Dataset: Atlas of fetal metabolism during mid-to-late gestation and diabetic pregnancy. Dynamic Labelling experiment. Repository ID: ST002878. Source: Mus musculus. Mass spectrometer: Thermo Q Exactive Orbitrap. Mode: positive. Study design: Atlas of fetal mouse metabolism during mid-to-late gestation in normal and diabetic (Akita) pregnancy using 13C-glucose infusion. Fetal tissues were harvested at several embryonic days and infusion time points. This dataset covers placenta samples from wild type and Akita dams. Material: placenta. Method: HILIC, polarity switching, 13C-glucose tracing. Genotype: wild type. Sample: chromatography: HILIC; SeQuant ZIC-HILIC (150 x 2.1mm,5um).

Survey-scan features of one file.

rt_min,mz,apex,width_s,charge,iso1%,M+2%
10.57,124.076,9.8e3,116,-,-,-
10.57,234.133,9.5e3,17,-,-,-
10.57,120.048,8.8e3,96,-,-,-
10.57,119.086,8.5e3,47,-,-,-
10.57,309.094,8.3e3,126,-,-,-
10.57,153.102,8.3e3,123,-,-,-
10.57,137.132,8.0e3,63,-,-,-
10.57,246.133,8.0e3,56,-,-,-
10.57,242.158,7.2e3,93,-,-,-
10.57,80.050,6.9e3,269,-,-,-
10.57,113.119,6.6e3,135,-,-,-
10.57,163.075,6.0e3,80,-,-,-
10.57,154.122,5.6e3,27,-,-,-
10.57,153.127,5.6e3,165,-,-,-
10.62,130.086,1.0e5,20,-,-,-
10.62,506.957,8.5e4,13,-,-,-
10.62,245.076,8.5e4,13,-,-,-
10.62,263.087,8.0e4,17,-,-,-
10.62,502.001,7.2e4,13,-,-,-
10.62,657.122,7.1e4,13,-,-,-
10.62,278.572,6.7e4,13,-,-,-
10.62,249.071,4.4e4,13,-,-,-
10.62,528.939,3.2e4,13,-,-,-
10.62,175.144,3.0e4,17,-,-,-
10.62,220.133,2.1e4,511,-,-,-
10.62,388.189,1.9e4,17,-,-,-
10.62,371.023,1.2e4,209,-,-,-
10.62,144.138,1.1e4,17,-,-,-
10.62,117.070,8.3e3,93,-,-,-
10.62,173.092,7.9e3,43,-,-,-
10.62,296.258,5.3e3,46,-,-,-
10.68,250.050,1.8e5,103,-,-,-
10.73,338.030,8.7e4,13,-,-,-
10.73,360.012,3.3e4,13,-,-,-
10.73,466.012,3.0e4,46,-,-,-
10.73,214.647,2.7e4,23,-,-,-
10.73,775.210,1.7e4,13,-,-,-
10.73,121.966,1.0e4,367,-,-,-
10.79,230.990,4.8e4,17,-,-,-
10.79,258.980,2.1e4,13,-,-,-
10.79,151.625,2.0e4,17,-,-,-
10.79,112.108,1.7e4,56,-,-,-
10.79,210.061,8.7e3,13,-,-,-
10.79,151.112,6.7e3,67,-,-,-
10.84,236.998,1.3e5,17,-,-,-
10.84,207.134,3.2e4,16,-,-,-
10.84,400.144,3.0e4,13,-,-,-
10.84,562.197,1.9e4,13,-,-,-
10.84,369.249,1.8e4,20,-,-,-
10.84,252.971,1.7e4,13,-,-,-
10.84,289.980,1.4e4,13,-,-,-
10.84,402.226,6.4e3,13,-,-,-
10.84,115.075,5.7e3,70,-,-,-
10.84,171.120,5.3e3,30,-,-,-
10.84,88.040,4.7e3,29,-,-,-
10.84,89.071,4.7e3,33,-,-,-
10.90,70.066,2.2e4,20,-,-,-
10.90,344.184,2.2e4,16,-,-,-
10.90,185.128,1.8e4,26,-,-,-
10.90,856.616,1.0e4,26,-,-,-
10.90,177.061,5.6e3,16,-,-,-
10.90,103.956,4.8e3,23,-,-,-
10.95,628.065,1.2e5,13,1,17,-
10.95,483.991,7.4e4,16,-,-,-
10.95,357.249,6.5e4,20,1,16,-
10.95,179.128,5.0e4,20,2,16,-
10.95,650.047,4.5e4,13,-,-,-
10.95,404.174,2.5e4,26,-,-,-
10.95,505.973,2.4e4,16,-,-,-
10.95,152.056,1.8e4,26,-,-,-
10.95,163.108,1.7e4,23,-,-,-
10.95,147.080,9.0e3,264,-,-,-
10.95,920.678,7.9e3,16,-,-,-
10.95,194.078,6.1e3,13,-,-,-
10.95,601.109,5.4e3,13,-,-,-
10.95,238.179,5.4e3,36,-,-,-
10.95,240.170,4.8e3,23,-,-,-
10.95,123.964,4.7e3,36,-,-,-
11.01,88.076,9.9e4,29,-,-,-
11.01,97.076,5.1e3,23,-,-,-
11.01,127.039,4.8e3,23,-,-,-
11.01,135.117,4.5e3,29,-,-,-
11.06,322.992,8.5e4,20,1,9,-
11.06,362.984,4.0e4,20,-,-,-
11.06,341.003,2.7e4,20,-,-,-
11.06,112.116,2.0e4,132,-,-,-
11.06,384.966,1.7e4,17,-,-,-
11.06,265.175,7.3e3,13,-,-,-
11.06,170.129,4.0e3,57,-,-,-
11.11,128.953,8.4e4,36,-,-,-
11.11,266.966,1.6e4,46,-,-,-
11.11,326.002,9.9e3,23,-,-,-
11.11,440.961,8.0e3,13,-,-,-
11.11,400.969,6.5e3,13,-,-,-
11.17,144.102,9.0e4,26,1,6,-
11.17,72.081,1.8e4,66,-,-,-
11.17,110.097,6.3e3,281,-,-,-
11.17,283.282,5.6e3,44,-,-,-
11.23,372.215,8.4e4,17,1,14,-
11.23,328.074,7.2e4,13,-,-,-
11.23,84.081,4.1e4,17,-,-,-
11.23,183.110,3.7e4,17,-,-,-
11.23,98.097,3.5e4,20,-,-,-
11.23,306.092,3.4e4,13,-,-,-
11.23,116.107,2.6e4,17,-,-,-
11.23,143.118,1.5e4,17,-,-,-
11.23,205.092,1.4e4,17,-,-,-
11.23,933.664,1.3e4,30,-,-,-
11.23,988.702,1.1e4,27,-,-,-
11.23,128.082,6.0e3,60,-,-,-
11.28,162.125,1.9e4,14,-,-,-
11.28,988.468,1.3e4,14,-,-,-
11.28,933.943,1.2e4,27,-,-,-
11.28,150.112,6.5e3,719,-,-,-
11.28,140.070,6.0e3,271,-,-,-
11.28,313.983,6.0e3,63,-,-,-
11.28,380.893,5.9e3,56,-,-,-
11.28,277.157,5.7e3,20,-,-,-
11.28,120.966,4.4e3,53,-,-,-
11.33,128.953,9.5e4,14,-,-,-
11.33,742.200,7.8e4,14,1,40,-
11.33,371.604,7.1e4,14,-,-,-
11.33,306.075,4.1e4,14,-,-,-
11.33,988.586,1.3e4,17,-,-,-
11.33,218.150,1.1e4,20,-,-,-
11.33,933.831,1.1e4,27,-,-,-
11.33,452.879,5.9e3,37,-,-,-
11.39,95.061,1.2e5,24,-,-,-
11.39,220.925,2.2e4,70,-,-,-
11.39,933.774,1.7e4,24,-,-,-
11.39,617.105,1.4e4,17,-,-,-
11.39,375.936,6.2e3,50,-,-,-
11.39,164.920,5.6e3,30,-,-,-
11.39,296.925,5.6e3,40,-,-,-
11.39,149.060,5.5e3,288,-,-,-
11.45,88.076,1.0e5,57,-,-,-
11.45,193.094,5.6e4,50,1,8,-
11.45,142.948,3.9e4,242,-,-,-
11.45,255.097,3.0e4,24,-,-,-
11.45,396.915,1.9e4,73,-,-,-
11.45,251.171,1.4e4,17,-,-,-
11.45,278.902,8.5e3,47,-,-,-
11.45,124.938,8.1e3,80,-,-,-
11.45,319.161,7.9e3,20,-,-,-
11.45,186.912,7.7e3,50,-,-,-
11.45,322.909,6.8e3,47,-,-,-
11.45,124.059,6.5e3,27,-,-,-
11.45,293.934,6.3e3,44,-,-,-
11.45,108.081,6.1e3,735,-,-,-
11.45,234.917,5.9e3,40,-,-,-
11.45,202.068,5.5e3,34,-,-,-
11.45,378.901,5.2e3,34,-,-,-
11.45,297.960,5.1e3,47,-,-,-
11.45,296.051,4.5e3,30,-,-,-
11.45,381.879,4.1e3,37,-,-,-
11.45,303.902,3.6e3,24,-,-,-
11.50,234.133,1.4e5,20,1,10,-
11.50,215.139,1.0e5,20,1,11,-
11.50,239.169,8.1e4,20,-,-,-
11.50,198.112,6.9e4,20,1,9,-
11.50,254.170,6.1e4,20,1,19,-
11.50,131.118,5.5e4,20,-,-,-
11.50,256.176,5.0e4,20,-,-,-
11.50,462.247,3.3e4,20,1,25,-
11.50,144.927,3.1e4,60,-,-,-
11.50,355.133,3.0e4,20,-,-,-
11.50,273.142,2.7e4,20,-,-,-
11.50,252.157,2.3e4,20,-,-,-
11.50,240.153,2.3e4,20,-,-,-
11.50,216.122,2.0e4,20,-,-,-
11.50,221.158,1.7e4,17,-,-,-
11.50,133.125,1.4e4,17,-,-,-
11.50,329.137,1.3e4,17,-,-,-
11.50,116.098,1.2e4,17,-,-,-
11.50,988.644,1.1e4,24,-,-,-
11.50,433.110,1.0e4,17,-,-,-
11.50,354.035,9.3e3,151,-,-,-
11.50,354.137,8.0e3,13,-,-,-
11.50,180.904,7.5e3,218,-,-,-
11.50,246.921,7.2e3,67,-,-,-
11.50,168.946,7.1e3,43,-,-,-
11.50,122.060,5.7e3,67,-,-,-
11.50,135.080,5.0e3,47,-,-,-
11.50,141.066,4.5e3,47,-,-,-
11.56,391.960,1.1e4,100,-,-,-
11.56,468.267,7.3e3,13,-,-,-
11.56,185.990,6.6e3,131,-,-,-
11.56,167.118,6.3e3,13,-,-,-
11.56,335.157,5.6e3,20,-,-,-
11.56,152.056,5.5e3,24,-,-,-
11.56,154.122,5.5e3,47,-,-,-
11.56,215.164,5.5e3,60,-,-,-
11.56,274.993,4.8e3,44,-,-,-
11.62,523.997,1.3e5,17,1,13,-
11.62,545.979,4.7e4,17,-,-,-
11.62,250.038,3.2e4,20,-,-,-
11.62,567.960,2.2e4,14,-,-,-
11.62,261.121,1.6e4,77,-,-,-
11.62,272.019,1.2e4,14,-,-,-
11.62,300.928,9.2e3,50,-,-,-
